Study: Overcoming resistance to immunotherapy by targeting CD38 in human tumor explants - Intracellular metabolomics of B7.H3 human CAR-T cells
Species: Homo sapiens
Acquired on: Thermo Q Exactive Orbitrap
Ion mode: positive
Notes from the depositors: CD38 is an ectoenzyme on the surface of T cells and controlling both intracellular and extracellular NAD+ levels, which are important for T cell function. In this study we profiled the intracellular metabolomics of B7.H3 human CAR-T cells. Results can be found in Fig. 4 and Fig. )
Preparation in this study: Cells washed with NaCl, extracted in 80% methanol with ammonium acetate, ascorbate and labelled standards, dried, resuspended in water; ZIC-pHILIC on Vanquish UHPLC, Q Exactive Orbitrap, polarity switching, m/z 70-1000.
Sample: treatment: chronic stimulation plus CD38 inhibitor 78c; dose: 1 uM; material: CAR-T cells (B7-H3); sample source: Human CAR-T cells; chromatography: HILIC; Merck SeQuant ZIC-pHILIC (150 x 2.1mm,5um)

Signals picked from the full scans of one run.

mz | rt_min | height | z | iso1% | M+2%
85.076 | 0.16 | 5.0e6 | - | - | -
98.071 | 0.20 | 8.7e6 | 1 | 5 | -
73.076 | 0.20 | 8.2e6 | 1 | 4 | -
101.071 | 0.20 | 6.8e6 | - | - | -
97.076 | 0.20 | 4.6e6 | - | - | -
145.097 | 0.20 | 3.5e6 | - | - | -
103.087 | 0.20 | 2.8e6 | - | - | -
112.087 | 0.24 | 1.8e7 | 1 | 5 | -
137.082 | 0.24 | 9.7e6 | 1 | 7 | 17
140.082 | 0.24 | 9.2e6 | 1 | 6 | -
122.071 | 0.24 | 8.3e6 | 1 | 6 | -
151.098 | 0.24 | 7.2e6 | 1 | 8 | 9
154.098 | 0.24 | 6.8e6 | - | - | -
110.071 | 0.24 | 6.7e6 | 1 | 5 | -
136.087 | 0.24 | 6.1e6 | 1 | 8 | 11
179.093 | 0.24 | 4.7e6 | - | - | -
111.092 | 0.24 | 4.3e6 | - | - | -
163.098 | 0.24 | 4.2e6 | 1 | 7 | -
155.093 | 0.24 | 4.1e6 | - | - | -
126.103 | 0.24 | 3.9e6 | 1 | 4 | -
126.066 | 0.24 | 3.9e6 | - | - | -
193.109 | 0.24 | 3.8e6 | - | - | -
152.082 | 0.24 | 3.8e6 | 1 | 7 | -
166.098 | 0.24 | 3.7e6 | 1 | 8 | -
167.093 | 0.24 | 3.7e6 | - | - | -
149.082 | 0.24 | 3.7e6 | - | - | -
156.077 | 0.24 | 3.6e6 | - | - | -
170.093 | 0.24 | 3.6e6 | - | - | -
168.113 | 0.24 | 3.4e6 | - | - | -
181.108 | 0.24 | 3.3e6 | - | - | -
138.103 | 0.24 | 3.2e6 | - | - | -
128.082 | 0.24 | 3.2e6 | - | - | -
169.108 | 0.24 | 3.1e6 | - | - | -
138.066 | 0.24 | 3.0e6 | 1 | 7 | -
125.082 | 0.24 | 3.0e6 | - | - | -
150.103 | 0.24 | 2.9e6 | - | - | -
127.087 | 0.24 | 2.9e6 | - | - | -
139.098 | 0.24 | 2.9e6 | - | - | -
113.071 | 0.24 | 2.9e6 | - | - | -
115.087 | 0.24 | 2.8e6 | - | - | -
117.066 | 0.24 | 2.8e6 | - | - | -
165.077 | 0.24 | 2.6e6 | - | - | -
144.113 | 0.24 | 2.6e6 | - | - | -
123.067 | 0.24 | 2.6e6 | - | - | -
217.120 | 0.24 | 2.5e6 | - | - | -
114.066 | 0.24 | 2.5e6 | - | - | -
194.104 | 0.24 | 2.5e6 | - | - | -
197.104 | 0.24 | 2.5e6 | - | - | -
175.098 | 0.24 | 2.4e6 | - | - | -
220.119 | 0.24 | 2.4e6 | - | - | -
208.119 | 0.24 | 2.4e6 | - | - | -
73.076 | 0.40 | 9.5e6 | 1 | 4 | -
98.071 | 0.40 | 8.0e6 | 1 | 4 | -
112.087 | 0.40 | 7.6e6 | 1 | 5 | -
101.071 | 0.40 | 5.2e6 | - | - | -
97.076 | 0.40 | 4.1e6 | 1 | 5 | 9
140.082 | 0.40 | 3.7e6 | - | - | -
137.082 | 0.40 | 2.7e6 | - | - | -
130.159 | 0.48 | 5.7e6 | - | - | -
85.076 | 0.63 | 4.4e6 | - | - | -
118.086 | 0.77 | 3.4e6 | - | - | -
85.076 | 0.79 | 3.5e6 | 1 | 7 | -
103.087 | 0.81 | 2.4e6 | - | - | -
98.071 | 1.03 | 5.3e6 | - | - | -
101.071 | 1.03 | 3.2e6 | - | - | -
137.082 | 1.15 | 3.0e6 | - | - | -
85.076 | 1.17 | 4.5e6 | - | - | -
130.159 | 1.19 | 5.1e6 | - | - | -
73.076 | 1.21 | 7.6e6 | - | - | -
112.087 | 1.21 | 6.7e6 | 1 | 5 | -
98.071 | 1.21 | 5.4e6 | 1 | 5 | -
101.071 | 1.21 | 3.7e6 | 1 | 4 | -
97.076 | 1.21 | 2.6e6 | 1 | 5 | 11
112.087 | 1.49 | 1.7e7 | 1 | 5 | -
124.087 | 1.49 | 1.1e7 | - | - | -
137.082 | 1.49 | 8.8e6 | - | - | -
140.082 | 1.49 | 8.1e6 | 1 | 6 | -
122.071 | 1.49 | 7.5e6 | 1 | 7 | -
151.098 | 1.49 | 6.5e6 | 1 | 7 | -
98.071 | 1.49 | 6.0e6 | - | - | -
110.072 | 1.49 | 5.5e6 | 1 | 6 | -
154.098 | 1.49 | 5.4e6 | - | - | -
136.087 | 1.49 | 4.9e6 | 1 | 7 | -
179.093 | 1.49 | 4.2e6 | - | - | -
163.098 | 1.49 | 3.8e6 | 1 | 9 | -
101.071 | 1.49 | 3.7e6 | - | - | -
126.103 | 1.49 | 3.6e6 | - | - | -
155.093 | 1.49 | 3.4e6 | - | - | -
149.082 | 1.49 | 3.4e6 | 1 | 6 | 16
126.066 | 1.49 | 3.3e6 | - | - | -
125.082 | 1.49 | 3.3e6 | - | - | -
152.082 | 1.49 | 3.3e6 | - | - | -
193.109 | 1.49 | 3.3e6 | - | - | -
85.076 | 1.49 | 3.3e6 | - | - | -
167.093 | 1.49 | 3.2e6 | - | - | -
111.092 | 1.49 | 3.2e6 | - | - | -
166.098 | 1.49 | 3.1e6 | 1 | 8 | -
168.113 | 1.49 | 2.9e6 | - | - | -
170.093 | 1.49 | 2.9e6 | - | - | -
128.082 | 1.49 | 2.8e6 | - | - | -
181.109 | 1.49 | 2.8e6 | - | - | -
139.098 | 1.49 | 2.8e6 | - | - | -
156.077 | 1.49 | 2.8e6 | - | - | -
123.067 | 1.49 | 2.8e6 | - | - | -
138.103 | 1.49 | 2.7e6 | - | - | -
138.066 | 1.49 | 2.7e6 | - | - | -
175.098 | 1.49 | 2.7e6 | - | - | -
115.087 | 1.49 | 2.6e6 | - | - | -
169.109 | 1.49 | 2.6e6 | - | - | -
150.103 | 1.49 | 2.4e6 | - | - | -
113.071 | 1.49 | 2.4e6 | - | - | -
165.077 | 1.49 | 2.4e6 | - | - | -
117.066 | 1.49 | 2.4e6 | - | - | -
127.087 | 1.49 | 2.4e6 | - | - | -
220.120 | 1.49 | 2.3e6 | - | - | -
904.592 | 1.59 | 3.3e6 | 1 | 57 | -
654.333 | 1.61 | 6.2e6 | 1 | 36 | 8
834.602 | 1.61 | 5.4e6 | 1 | 56 | -
750.543 | 1.61 | 4.0e6 | 1 | 42 | -
768.554 | 1.61 | 2.9e6 | 1 | 52 | -
810.601 | 1.63 | 1.5e7 | 1 | 51 | -
808.586 | 1.63 | 1.2e7 | 1 | 51 | -
758.570 | 1.63 | 7.5e6 | 1 | 50 | -
836.616 | 1.63 | 4.6e6 | 1 | 52 | -
766.575 | 1.63 | 4.0e6 | 1 | 51 | -
85.076 | 1.63 | 3.9e6 | - | - | -
724.529 | 1.63 | 3.6e6 | 1 | 46 | 17
796.620 | 1.63 | 3.1e6 | - | - | -
832.586 | 1.63 | 2.6e6 | 1 | 61 | -
752.559 | 1.63 | 2.6e6 | 1 | 45 | 23
760.585 | 1.64 | 3.5e7 | 1 | 46 | 13
786.601 | 1.64 | 2.1e7 | 1 | 50 | -
782.570 | 1.64 | 1.1e7 | 1 | 49 | -
732.555 | 1.64 | 9.0e6 | 1 | 43 | -
794.606 | 1.64 | 7.6e6 | 1 | 48 | -
784.585 | 1.64 | 6.6e6 | 1 | 48 | -
768.590 | 1.64 | 5.1e6 | 1 | 44 | -
806.570 | 1.64 | 4.6e6 | 1 | 45 | -
792.590 | 1.64 | 4.5e6 | 1 | 50 | -
718.575 | 1.64 | 3.3e6 | 1 | 43 | 22
734.570 | 1.64 | 3.2e6 | 1 | 45 | -
746.570 | 1.64 | 3.2e6 | 1 | 41 | 21
814.632 | 1.64 | 2.6e6 | 1 | 44 | 17
73.076 | 1.66 | 7.5e6 | - | - | -
98.071 | 1.66 | 5.0e6 | - | - | -
101.071 | 1.66 | 3.2e6 | - | - | -
140.082 | 1.66 | 2.6e6 | - | - | -
97.076 | 1.66 | 2.5e6 | - | - | -
628.184 | 1.68 | 3.6e6 | 1 | 34 | -
399.251 | 1.68 | 2.8e6 | 1 | 16 | -
703.575 | 1.70 | 1.5e7 | 1 | 39 | 13
746.607 | 1.70 | 5.1e6 | 1 | 48 | 12
686.574 | 1.70 | 4.2e6 | 1 | 37 | 12
422.348 | 1.70 | 4.1e6 | 1 | 23 | -
714.606 | 1.70 | 4.0e6 | 1 | 48 | 11
387.311 | 1.72 | 3.9e6 | 1 | 22 | -
112.087 | 1.74 | 1.2e7 | - | - | -
393.286 | 1.74 | 8.6e6 | 1 | 23 | 3
137.082 | 1.74 | 5.6e6 | - | - | -
140.082 | 1.74 | 4.8e6 | - | - | -
460.270 | 1.74 | 4.3e6 | 1 | 32 | -
122.071 | 1.74 | 4.2e6 | - | - | -
151.098 | 1.74 | 3.9e6 | - | - | -
154.098 | 1.74 | 3.5e6 | - | - | -
110.071 | 1.74 | 3.5e6 | - | - | -
136.087 | 1.74 | 3.2e6 | - | - | -
163.098 | 1.74 | 2.9e6 | - | - | -
101.071 | 1.74 | 2.8e6 | - | - | -
179.093 | 1.74 | 2.8e6 | - | - | -
119.086 | 1.76 | 7.8e6 | - | - | -
376.260 | 1.76 | 4.1e6 | 1 | 22 | -
352.161 | 1.76 | 3.3e6 | 1 | 13 | -
432.239 | 1.78 | 3.6e7 | 1 | 27 | 4
327.253 | 1.78 | 4.0e6 | 1 | 20 | -
281.139 | 1.78 | 3.3e6 | 1 | 16 | -
536.213 | 1.78 | 2.6e6 | 1 | 32 | -
415.212 | 1.80 | 7.8e7 | 1 | 26 | 4
315.123 | 1.80 | 1.2e7 | 1 | 20 | 2
332.149 | 1.80 | 9.0e6 | 1 | 20 | -
437.194 | 1.80 | 2.9e6 | 1 | 30 | -
387.193 | 1.80 | 2.8e6 | 1 | 24 | -
149.060 | 1.82 | 4.8e7 | 1 | 10 | -
118.065 | 1.84 | 2.9e6 | 1 | 10 | -
218.139 | 1.86 | 7.9e6 | 1 | 13 | -
106.014 | 1.86 | 3.4e6 | - | - | -
163.076 | 1.86 | 3.2e6 | 1 | 12 | -
162.076 | 1.86 | 2.6e6 | - | - | -
85.076 | 1.93 | 6.0e6 | - | - | -
86.097 | 1.93 | 3.9e6 | - | - | -
103.087 | 1.93 | 3.0e6 | - | - | -
251.186 | 1.95 | 3.1e6 | 1 | 15 | -
211.097 | 1.97 | 2.4e6 | - | - | -
335.106 | 2.01 | 1.5e7 | 1 | 17 | -
160.043 | 2.01 | 1.1e7 | 1 | 6 | 5
176.071 | 2.01 | 5.8e6 | 1 | 11 | -
357.088 | 2.01 | 4.7e6 | 1 | 21 | 5
245.104 | 2.05 | 5.9e6 | 1 | 13 | -
220.108 | 2.05 | 3.1e6 | 1 | 10 | -
124.087 | 2.07 | 1.1e7 | - | - | -
432.281 | 2.07 | 2.4e6 | 1 | 20 | -
343.296 | 2.09 | 1.1e7 | 1 | 20 | 2
274.274 | 2.09 | 8.4e6 | 1 | 17 | -
244.191 | 2.09 | 4.4e6 | 1 | 15 | -
388.255 | 2.09 | 3.6e6 | 1 | 21 | -
98.071 | 2.09 | 3.5e6 | - | - | -
85.076 | 2.09 | 2.9e6 | - | - | -
228.160 | 2.11 | 8.0e7 | 1 | 13 | 1
226.181 | 2.11 | 7.6e6 | 1 | 14 | -
193.061 | 2.11 | 3.9e6 | 1 | 9 | -
170.118 | 2.11 | 3.5e6 | 1 | 9 | -
344.228 | 2.13 | 4.4e6 | 1 | 16 | -
151.051 | 2.15 | 8.4e6 | 1 | 9 | -
326.135 | 2.15 | 3.5e6 | 1 | 22 | -
232.108 | 2.15 | 3.3e6 | 1 | 11 | -
230.093 | 2.15 | 3.0e6 | - | - | -
249.135 | 2.17 | 5.6e7 | 1 | 12 | 1
315.265 | 2.17 | 6.6e6 | 1 | 18 | -
300.202 | 2.17 | 4.6e6 | 1 | 14 | 69
212.101 | 2.17 | 4.3e6 | - | - | -
283.175 | 2.17 | 3.2e6 | - | - | -
248.103 | 2.17 | 2.7e6 | 1 | 12 | -
190.098 | 2.17 | 2.5e6 | - | - | -
190.119 | 2.19 | 5.6e6 | 1 | 8 | 11
183.077 | 2.19 | 5.5e6 | 1 | 9 | -
167.082 | 2.20 | 8.1e7 | - | - | -
192.160 | 2.20 | 3.1e7 | 1 | 9 | -
287.233 | 2.20 | 1.7e7 | 1 | 16 | -
239.149 | 2.20 | 1.3e7 | 1 | 10 | -
247.119 | 2.20 | 7.0e6 | 1 | 13 | -
325.103 | 2.20 | 6.1e6 | 1 | 16 | -
184.170 | 2.20 | 5.2e6 | 1 | 10 | -
250.119 | 2.20 | 4.5e6 | 1 | 11 | -
197.129 | 2.20 | 3.7e6 | 1 | 9 | -
405.141 | 2.20 | 3.2e6 | 1 | 17 | -
256.176 | 2.20 | 2.8e6 | - | - | -
124.063 | 2.22 | 4.3e6 | 1 | 8 | -
73.076 | 2.24 | 4.7e6 | - | - | -
98.071 | 2.24 | 2.6e6 | - | - | -
178.098 | 2.28 | 6.4e6 | - | - | -
104.107 | 2.28 | 4.7e6 | - | - | -
212.096 | 2.30 | 2.1e7 | 1 | 7 | -
167.082 | 2.32 | 6.0e7 | - | - | -
239.067 | 2.32 | 5.5e7 | - | - | -
195.123 | 2.32 | 1.5e7 | 1 | 8 | -
208.108 | 2.32 | 3.7e6 | - | - | -
137.071 | 2.32 | 2.7e6 | 1 | 9 | -
184.061 | 2.34 | 2.6e6 | 1 | 13 | -
169.061 | 2.34 | 2.5e6 | 1 | 8 | -
85.076 | 2.36 | 7.1e6 | - | - | -
103.087 | 2.36 | 3.3e6 | - | - | -
213.087 | 2.40 | 2.7e6 | - | - | -
206.093 | 2.40 | 2.6e6 | 1 | 11 | -
167.082 | 2.42 | 9.0e7 | 1 | 9 | -
114.092 | 2.42 | 6.2e6 | 1 | 8 | -
240.070 | 2.42 | 6.2e6 | - | - | -
195.077 | 2.42 | 5.6e6 | 1 | 11 | -
167.082 | 2.47 | 8.5e7 | - | - | -
264.108 | 2.49 | 3.0e6 | - | - | -
181.026 | 2.51 | 6.5e6 | 1 | 6 | -
104.071 | 2.53 | 4.8e6 | 1 | 5 | -
169.097 | 2.55 | 6.3e6 | - | - | -
172.133 | 2.57 | 4.6e6 | 1 | 9 | -
197.092 | 2.59 | 2.4e6 | 1 | 11 | -
166.098 | 2.61 | 2.7e7 | - | - | -
155.082 | 2.61 | 1.1e7 | - | - | -
125.071 | 2.61 | 9.5e6 | 1 | 6 | -
112.087 | 2.65 | 5.1e6 | - | - | -
170.045 | 2.69 | 1.3e7 | 1 | 8 | -
151.097 | 2.71 | 9.2e6 | - | - | -
85.076 | 2.71 | 4.5e6 | - | - | -
124.063 | 2.73 | 2.0e7 | 1 | 6 | -
185.092 | 2.73 | 1.5e7 | 1 | 9 | 3
188.056 | 2.73 | 6.0e6 | 1 | 8 | -
171.077 | 2.73 | 5.9e6 | 1 | 6 | -
206.139 | 2.73 | 4.0e6 | 1 | 10 | -
111.056 | 2.75 | 7.1e6 | - | - | -
98.071 | 2.76 | 7.5e6 | - | - | -
112.087 | 2.76 | 7.3e6 | 1 | 6 | -
73.076 | 2.76 | 7.1e6 | - | - | -
101.071 | 2.76 | 4.7e6 | - | - | -
140.082 | 2.76 | 4.3e6 | - | - | -
137.082 | 2.76 | 3.7e6 | - | - | -
97.076 | 2.76 | 3.6e6 | - | - | -
110.072 | 2.76 | 3.4e6 | - | - | -
103.087 | 2.76 | 2.8e6 | - | - | -
206.066 | 2.80 | 2.5e6 | 1 | 8 | -
111.055 | 2.82 | 1.1e7 | 1 | 6 | -
154.098 | 2.82 | 4.1e6 | 1 | 7 | -
188.093 | 2.82 | 4.1e6 | 1 | 10 | -
213.087 | 2.84 | 6.3e6 | - | - | -
166.098 | 2.88 | 2.6e8 | 1 | 9 | -
149.071 | 2.88 | 3.1e7 | 1 | 8 | -
190.098 | 2.88 | 1.6e7 | 1 | 10 | -
167.095 | 2.88 | 2.8e6 | 1 | 9 | -
202.181 | 2.88 | 2.5e6 | 1 | 13 | -
182.093 | 2.88 | 2.5e6 | - | - | -
195.077 | 2.90 | 5.4e6 | 1 | 11 | -
85.076 | 2.90 | 4.9e6 | - | - | -
98.071 | 2.90 | 4.2e6 | - | - | -
157.061 | 2.92 | 3.3e6 | 1 | 9 | -
158.118 | 2.94 | 4.3e6 | 1 | 8 | -
102.055 | 2.96 | 2.6e7 | 1 | 5 | -
128.052 | 2.98 | 4.5e6 | 1 | 4 | 5
186.076 | 2.98 | 3.5e6 | 1 | 9 | -
74.060 | 2.98 | 3.4e6 | - | - | -
134.081 | 3.00 | 5.8e7 | 1 | 7 | -
155.082 | 3.02 | 2.4e7 | 1 | 8 | -
141.066 | 3.02 | 2.9e6 | - | - | -
243.098 | 3.04 | 8.5e7 | 1 | 11 | 1
123.056 | 3.04 | 3.4e7 | 1 | 7 | -
90.055 | 3.06 | 4.3e6 | - | - | -
201.087 | 3.08 | 2.5e6 | 1 | 13 | 8
90.055 | 3.13 | 6.0e6 | 1 | 3 | -
141.066 | 3.17 | 1.1e7 | 1 | 8 | -
200.056 | 3.17 | 8.1e6 | 1 | 9 | -
246.170 | 3.17 | 7.2e6 | 1 | 14 | -
188.080 | 3.17 | 5.6e6 | 1 | 10 | -
192.087 | 3.19 | 8.1e7 | 1 | 8 | -
120.066 | 3.19 | 1.8e7 | 1 | 5 | 1
118.086 | 3.19 | 4.4e6 | - | - | -
144.982 | 3.19 | 3.4e6 | 1 | 5 | 48
124.087 | 3.23 | 1.6e7 | 1 | 5 | -
85.076 | 3.23 | 9.2e6 | 1 | 4 | -
98.071 | 3.23 | 5.3e6 | - | - | -
103.087 | 3.23 | 3.8e6 | - | - | -
216.051 | 3.23 | 3.1e6 | 1 | 9 | -
126.103 | 3.23 | 2.6e6 | - | - | -
156.066 | 3.23 | 2.5e6 | 1 | 8 | -
184.108 | 3.25 | 4.8e6 | 1 | 9 | -
136.087 | 3.25 | 4.5e6 | 1 | 7 | -
140.082 | 3.25 | 3.9e6 | - | - | -
101.071 | 3.25 | 3.3e6 | - | - | -
122.072 | 3.25 | 2.9e6 | - | - | -
137.082 | 3.25 | 2.8e6 | - | - | -
73.076 | 3.31 | 9.3e6 | - | - | -
113.071 | 3.31 | 8.0e6 | 1 | 6 | -
97.076 | 3.31 | 3.3e6 | - | - | -
187.072 | 3.33 | 7.3e6 | 1 | 7 | -
232.082 | 3.33 | 7.0e6 | 1 | 10 | -
140.071 | 3.33 | 2.7e6 | - | - | -
288.119 | 3.43 | 4.5e6 | - | - | -
85.076 | 3.47 | 6.7e6 | - | - | -
103.087 | 3.47 | 3.3e6 | - | - | -
326.126 | 3.47 | 2.5e6 | 1 | 11 | -
185.092 | 3.54 | 4.4e7 | 1 | 9 | -
222.098 | 3.54 | 8.3e6 | 1 | 9 | -
127.087 | 3.56 | 3.8e7 | 1 | 7 | -
169.061 | 3.56 | 1.4e7 | 1 | 6 | -
124.087 | 3.56 | 1.3e7 | 1 | 6 | -
85.076 | 3.60 | 8.3e6 | 1 | 5 | -
202.071 | 3.60 | 8.2e6 | 1 | 9 | -
184.061 | 3.60 | 5.0e6 | 1 | 9 | -
98.071 | 3.60 | 3.8e6 | - | - | -
103.087 | 3.60 | 3.1e6 | - | - | -
200.056 | 3.64 | 1.1e7 | 1 | 9 | -
187.060 | 3.64 | 3.4e6 | 1 | 9 | -
245.066 | 3.64 | 3.3e6 | 1 | 10 | -
113.071 | 3.66 | 5.1e7 | 1 | 6 | -
95.061 | 3.66 | 3.9e6 | 1 | 6 | -
235.069 | 3.66 | 2.6e6 | 1 | 13 | -
121.040 | 3.68 | 8.1e7 | 1 | 7 | -
139.051 | 3.68 | 4.9e7 | 1 | 7 | 1
145.072 | 3.68 | 2.6e6 | 1 | 5 | -
171.077 | 3.70 | 1.5e7 | 1 | 7 | -
195.077 | 3.70 | 5.0e6 | - | - | -
199.081 | 3.70 | 4.9e6 | 1 | 5 | -
170.082 | 3.70 | 3.2e6 | 1 | 12 | 34
137.083 | 3.74 | 2.4e6 | - | - | -
213.087 | 3.76 | 6.8e6 | - | - | -
131.034 | 3.79 | 3.4e6 | 1 | 6 | -
98.071 | 3.81 | 4.3e6 | - | - | -
101.071 | 3.81 | 3.6e6 | - | - | -
143.082 | 3.83 | 1.2e7 | 1 | 7 | -
150.076 | 3.85 | 1.0e7 | 1 | 7 | 19
85.076 | 3.85 | 5.5e6 | - | - | -
112.087 | 3.89 | 1.0e7 | 1 | 5 | -
73.076 | 3.89 | 6.0e6 | - | - | -
137.082 | 3.89 | 4.2e6 | - | - | -
140.082 | 3.89 | 4.0e6 | - | - | -
151.098 | 3.89 | 3.5e6 | - | - | -
122.072 | 3.89 | 3.4e6 | - | - | -
110.072 | 3.89 | 3.2e6 | - | - | -
154.098 | 3.89 | 2.9e6 | - | - | -
136.087 | 3.89 | 2.9e6 | - | - | -
170.093 | 3.89 | 2.7e6 | 1 | 7 | -
150.113 | 3.91 | 6.4e6 | 1 | 7 | 4
120.066 | 3.91 | 3.4e6 | - | - | -
216.087 | 3.91 | 2.4e6 | - | - | -
226.119 | 3.95 | 2.5e6 | - | - | -
120.066 | 3.99 | 6.1e6 | - | - | -
215.067 | 3.99 | 2.5e6 | 1 | 10 | -
343.114 | 4.03 | 2.6e6 | 1 | 16 | -
85.076 | 4.05 | 8.7e6 | - | - | -
162.076 | 4.05 | 8.5e6 | - | - | -
103.087 | 4.05 | 3.8e6 | - | - | -
172.061 | 4.07 | 1.1e7 | - | - | -
180.094 | 4.08 | 3.0e6 | - | - | -
215.103 | 4.10 | 7.2e6 | 1 | 11 | -
279.059 | 4.10 | 6.4e6 | 1 | 14 | -
257.077 | 4.12 | 5.4e7 | 1 | 11 | 1
